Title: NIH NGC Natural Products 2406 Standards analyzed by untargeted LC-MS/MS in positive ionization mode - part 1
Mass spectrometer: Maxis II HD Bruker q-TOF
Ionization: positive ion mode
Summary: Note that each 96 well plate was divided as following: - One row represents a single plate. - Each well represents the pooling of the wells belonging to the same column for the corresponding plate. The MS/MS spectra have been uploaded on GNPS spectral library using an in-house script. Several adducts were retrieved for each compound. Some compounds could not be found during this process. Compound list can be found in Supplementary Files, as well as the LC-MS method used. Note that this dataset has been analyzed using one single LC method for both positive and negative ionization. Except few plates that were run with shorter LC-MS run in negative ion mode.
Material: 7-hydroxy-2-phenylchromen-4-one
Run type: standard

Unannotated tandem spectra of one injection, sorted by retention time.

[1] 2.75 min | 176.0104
# above 15% of base peak
86.004,94.989,95.010,104.012,116.005
# below 15%
94.908,95.996,118.993,125.010,126.007

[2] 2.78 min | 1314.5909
# above 15% of base peak
352.320,736.416,737.420
# below 15%
316.301,334.312,718.406,738.423

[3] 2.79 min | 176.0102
# above 15% of base peak
76.998,86.005,95.009,95.998,104.015
# below 15%
86.997,107.002,116.004,146.007,171.003

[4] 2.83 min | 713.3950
# above 15% of base peak
159.029,316.302,334.312,352.323,704.392,713.398
# below 15%
109.103,141.018,528.358,686.379

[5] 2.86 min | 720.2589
# above 15% of base peak
159.029,190.087,352.121,352.324,353.121
# below 15%
191.089,316.301,334.107,334.309,704.395

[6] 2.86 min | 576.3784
# above 15% of base peak
350.308,558.368,576.378
# below 15%
74.061,141.018,332.292,368.319,522.349,540.359,559.361

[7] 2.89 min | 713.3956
# above 15% of base peak
159.029,334.312,352.322,704.388,713.395
# below 15%
113.024,168.138,528.358,546.361,686.378

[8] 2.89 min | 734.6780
# above 15% of base peak
276.056,285.060,334.311,352.324,386.081,387.086,718.400
# below 15%
85.101,159.034,186.152

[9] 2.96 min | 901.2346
# above 15% of base peak
169.049,329.122,503.100,663.172,664.173
# below 15%
183.063,239.074,356.034,357.036

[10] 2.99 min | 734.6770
# above 15% of base peak
70.066,84.082,133.103,141.015,239.068,334.308,352.121,352.325,353.119,718.395

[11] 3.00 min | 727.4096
# above 15% of base peak
95.086,141.017,159.028,173.045,316.298,334.314,352.321,718.407,727.412
# below 15%
718.921

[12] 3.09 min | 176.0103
# above 15% of base peak
77.988,86.003,86.993,95.009,104.013,116.006,125.010
# below 15%
87.999,96.008,128.013

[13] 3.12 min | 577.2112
# above 15% of base peak
431.153,446.176,471.181,531.204,532.208,577.213
# below 15%
271.098,456.162,474.166,513.195

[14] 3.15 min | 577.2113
# above 15% of base peak
431.151,471.178,503.173,531.204,532.208,577.211
# below 15%
428.126,446.172,471.148,513.190

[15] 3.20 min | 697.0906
# above 15% of base peak
305.022,349.048
# below 15%
275.010,287.012,303.006,306.027,307.014,331.035,350.052,351.045

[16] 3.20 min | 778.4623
# above 15% of base peak
127.040,187.059,334.310,352.325,760.448,778.460
# below 15%
99.043,107.084,316.303,742.435

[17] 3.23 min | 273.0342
# above 15% of base peak
162.996,273.033
# below 15%
81.029,109.032,121.035,137.015,151.005,174.006,201.013,213.014

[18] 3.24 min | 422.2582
# above 15% of base peak
187.044,191.034,211.109,261.153,278.189,289.144,307.154
# below 15%
147.111,246.055,254.162

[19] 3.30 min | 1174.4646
# above 15% of base peak
543.203,544.207,561.213
# below 15%
443.188,457.167,471.182,515.207,545.213,562.218,579.225

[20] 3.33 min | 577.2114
# above 15% of base peak
469.164,497.160,531.205,541.187,542.189,559.195,577.209
# below 15%
441.131,470.170,498.165

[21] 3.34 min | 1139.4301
# above 15% of base peak
541.188,577.208,578.211
# below 15%
469.163,497.160,498.163,531.201,542.191,543.201,559.195

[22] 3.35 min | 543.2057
# above 15% of base peak
409.106,415.154,455.144,457.166,499.178,543.205
# below 15%
425.140,441.140,443.192,500.180

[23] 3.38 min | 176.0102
# above 15% of base peak
86.004,95.009,104.015,116.006,125.010
# below 15%
76.996,96.000,96.997,99.005,156.982

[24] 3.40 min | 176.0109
# above 15% of base peak
86.006,95.009,104.013,116.005
# below 15%
76.997,86.994,95.998,97.994,126.007,138.972

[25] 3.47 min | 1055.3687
# above 15% of base peak
327.123,367.116,368.119
# below 15%
328.127,335.089

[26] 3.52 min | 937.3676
# above 15% of base peak
105.034,345.135,543.204,544.208
# below 15%
443.183,545.208

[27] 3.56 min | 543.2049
# above 15% of base peak
413.150,543.206
# below 15%
272.111,385.153,396.108,401.139,428.159,443.146,457.171,471.180

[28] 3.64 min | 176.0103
# above 15% of base peak
86.005,86.992,95.009,104.014,106.999,116.008,125.014,146.009
# below 15%
95.052,116.992

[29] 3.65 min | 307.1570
# above 15% of base peak
163.040,175.039,289.146,307.155
# below 15%
105.041,131.092,147.084,176.045,187.042,271.138

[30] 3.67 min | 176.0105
# above 15% of base peak
86.004,95.010,95.999,104.016,116.007
# below 15%
76.996,106.068,113.024,137.005,146.008

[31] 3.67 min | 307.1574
# above 15% of base peak
175.041,289.147
# below 15%
85.101,163.040,175.021,187.036,261.145,271.132,290.143,307.155

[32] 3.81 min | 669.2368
# above 15% of base peak
519.132,549.179,669.238
# below 15%
105.033,520.133,550.181,593.144,607.162,639.189,640.196

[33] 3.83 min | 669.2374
# above 15% of base peak
519.135,549.181,669.237
# below 15%
105.033,520.133,550.179,593.152,609.152,639.190,640.196

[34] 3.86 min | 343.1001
# above 15% of base peak
105.034,106.038,343.098
# below 15%
182.035,184.039,195.061,241.087,253.051,257.091,309.071

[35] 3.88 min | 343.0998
# above 15% of base peak
105.042,298.047,313.077,343.102
# below 15%
140.061,228.045,268.061,270.046,303.130,329.087

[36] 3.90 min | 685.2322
# above 15% of base peak
105.034,685.232
# below 15%
106.036,343.116,533.148,549.185,563.195

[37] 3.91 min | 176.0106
# above 15% of base peak
86.005,95.010,104.013,116.005
# below 15%
94.914,95.034,96.013,103.995,108.009

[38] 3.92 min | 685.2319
# above 15% of base peak
105.034,549.180,667.224,685.235
# below 15%
471.148,534.156,654.208,655.201,656.197,668.211

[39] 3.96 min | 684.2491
# above 15% of base peak
105.034,654.203,684.249
# below 15%
490.158,518.135,534.148,564.188,624.153,626.203,655.210

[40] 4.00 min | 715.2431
# above 15% of base peak
105.034,121.066,683.218
# below 15%
95.053,444.111,563.165,578.183,653.175,684.226,715.241

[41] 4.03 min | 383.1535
# above 15% of base peak
311.095,383.154
# below 15%
265.089,268.074,295.071,312.091,325.110,341.136,351.122,353.102

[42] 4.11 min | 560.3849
# above 15% of base peak
87.044,103.041,121.064,247.209,285.174,291.237,417.217,543.212,543.354,560.391

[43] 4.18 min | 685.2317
# above 15% of base peak
105.034,327.086,343.123,441.098,471.153,637.179,667.221,668.219,685.232
# below 15%
327.119

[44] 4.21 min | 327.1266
# above 15% of base peak
183.042,251.068,254.056,255.061,279.067,282.053,297.076,298.083,312.103,327.126

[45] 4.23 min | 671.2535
# above 15% of base peak
297.078,327.124,328.127
# below 15%
77.040,105.034,279.065,283.104,298.077,312.099,671.249

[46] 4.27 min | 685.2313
# above 15% of base peak
105.033,657.237,658.245,685.232
# below 15%
106.037,297.079,325.106,326.111,327.121,537.179

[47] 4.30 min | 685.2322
# above 15% of base peak
105.034,106.037,297.071,327.126,657.234,685.233
# below 15%
325.116,382.151,611.212,658.249

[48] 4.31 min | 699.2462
# above 15% of base peak
105.034,579.129,609.182,610.184,639.227,640.239,671.266,699.248
# below 15%
535.142,580.164

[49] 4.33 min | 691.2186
# above 15% of base peak
327.129,607.160,608.161,637.210,638.216,661.202,691.225
# below 15%
579.182,629.151,639.229

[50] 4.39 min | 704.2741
# above 15% of base peak
297.078,327.125,328.128
# below 15%
279.067

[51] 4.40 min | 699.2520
# above 15% of base peak
105.034,212.070,227.093,360.175,439.157,440.158,639.229,640.224,653.241,654.252

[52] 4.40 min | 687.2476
# above 15% of base peak
105.034,297.078,327.124,328.130
# below 15%
95.050,279.071,298.083,312.107,331.120,687.244

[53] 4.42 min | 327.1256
# above 15% of base peak
254.057,279.067,297.076,298.080,327.123
# below 15%
183.043,251.071,267.068,277.052,312.100

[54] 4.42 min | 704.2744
# above 15% of base peak
297.078,327.123
# below 15%
279.066,298.079,328.126

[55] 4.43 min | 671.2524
# above 15% of base peak
105.034,445.167,457.166,458.170
# below 15%
227.092,321.115,337.110,427.116,446.168,671.249

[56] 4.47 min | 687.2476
# above 15% of base peak
105.034,253.051,269.081,283.097,311.093,315.126,343.120,344.123,345.134
# below 15%
279.068

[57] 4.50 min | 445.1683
# above 15% of base peak
105.035,445.169
# below 15%
95.049,106.037,325.102,413.140

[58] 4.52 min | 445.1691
# above 15% of base peak
105.032,445.165
# below 15%
88.091,156.039,187.037,218.074,293.081,325.078,383.092,413.139

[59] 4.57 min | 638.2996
# above 15% of base peak
213.077,227.092,263.074,314.114,361.181,407.187,463.143,575.266,576.268,621.273

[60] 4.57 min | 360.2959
# above 15% of base peak
79.020,247.245,282.282
# below 15%
79.000,83.083,97.061,109.102,111.079,128.107,265.251

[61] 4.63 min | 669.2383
# above 15% of base peak
105.034,519.130,549.176,669.236
# below 15%
517.148,550.179,593.146,623.197,639.187,640.192

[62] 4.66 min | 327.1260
# above 15% of base peak
225.049,254.058,297.075,327.124
# below 15%
183.047,266.091,279.066,282.062,298.081,312.100

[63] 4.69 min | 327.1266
# above 15% of base peak
225.055,254.058,279.067,282.055,297.076,298.087,327.124
# below 15%
183.041,269.080,312.102

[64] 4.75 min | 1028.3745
# above 15% of base peak
327.124,328.128
# below 15%
279.067,297.076,312.101

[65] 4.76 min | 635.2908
# above 15% of base peak
389.177,603.261,604.264
# below 15%
277.051,279.067,290.061,327.124,390.178,391.190,575.275

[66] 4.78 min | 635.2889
# above 15% of base peak
389.178,603.262,604.267
# below 15%
277.054,278.055,305.081,390.183,391.188,571.239

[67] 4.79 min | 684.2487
# above 15% of base peak
626.177,654.192,655.198,684.250
# below 15%
279.108,349.095,389.173,409.197,432.155,552.150

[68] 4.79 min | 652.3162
# above 15% of base peak
327.124,389.177,603.262,604.265
# below 15%
277.049,279.064,297.078,390.185,391.197,571.228

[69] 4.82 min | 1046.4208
# above 15% of base peak
327.124,328.128
# below 15%
297.077

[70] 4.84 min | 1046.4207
# above 15% of base peak
297.078,327.125,328.129
# below 15%
279.067,298.084,312.104

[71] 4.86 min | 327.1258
# above 15% of base peak
251.072,254.058,279.066,297.077,298.081,327.124
# below 15%
183.044,225.056,269.082,277.049

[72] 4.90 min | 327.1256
# above 15% of base peak
225.055,254.059,279.069,297.077,298.083,327.125
# below 15%
183.045,251.070,282.056,312.100

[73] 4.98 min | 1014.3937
# above 15% of base peak
327.124,328.127
# below 15%
297.076

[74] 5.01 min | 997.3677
# above 15% of base peak
297.075,327.124
# below 15%
279.065,328.128

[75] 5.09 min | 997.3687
# above 15% of base peak
297.076,327.123,328.127
# below 15%
279.066

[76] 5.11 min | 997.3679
# above 15% of base peak
297.075,327.123,328.126
# below 15%
279.065,312.104

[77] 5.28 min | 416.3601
# above 15% of base peak
79.021,303.300,321.323,338.349,339.352
# below 15%
78.995,83.087,123.117,142.123,333.126

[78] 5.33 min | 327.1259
# above 15% of base peak
201.058,225.053,254.055,279.065,297.076,298.086,327.128
# below 15%
135.971,282.048,312.095

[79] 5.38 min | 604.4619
# above 15% of base peak
131.085,145.103,157.101,158.106,282.318,283.320,368.325,370.337,544.431,604.464

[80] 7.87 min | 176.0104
# above 15% of base peak
86.002,95.009,95.998,104.014,116.006,125.010
# below 15%
86.992,107.001,146.007

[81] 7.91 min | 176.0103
# above 15% of base peak
86.003,95.009,104.014,116.005,125.011
# below 15%
77.987,86.992,94.986,96.001,146.008

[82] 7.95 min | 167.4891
# above 15% of base peak
70.001,91.985,100.992,101.997,108.013,109.005,111.009,120.982,138.915,155.954

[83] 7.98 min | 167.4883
# above 15% of base peak
92.990,100.000,101.004,101.998,108.015,109.006,111.002,136.916,138.938,140.000

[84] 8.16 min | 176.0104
# above 15% of base peak
86.004,95.009,104.015,146.008
# below 15%
86.994,87.998,94.988,107.002,116.006,117.997

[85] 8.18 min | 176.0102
# above 15% of base peak
86.005,95.009,104.014,116.005
# below 15%
76.995,96.007,106.963,107.002,125.011,146.009

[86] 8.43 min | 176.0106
# above 15% of base peak
86.002,86.993,95.010,104.014,116.008,125.009,146.008
# below 15%
116.994,120.955,155.015

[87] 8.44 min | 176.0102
# above 15% of base peak
77.988,86.003,86.985,87.001,95.009,95.998,104.012,116.005
# below 15%
106.998,107.990
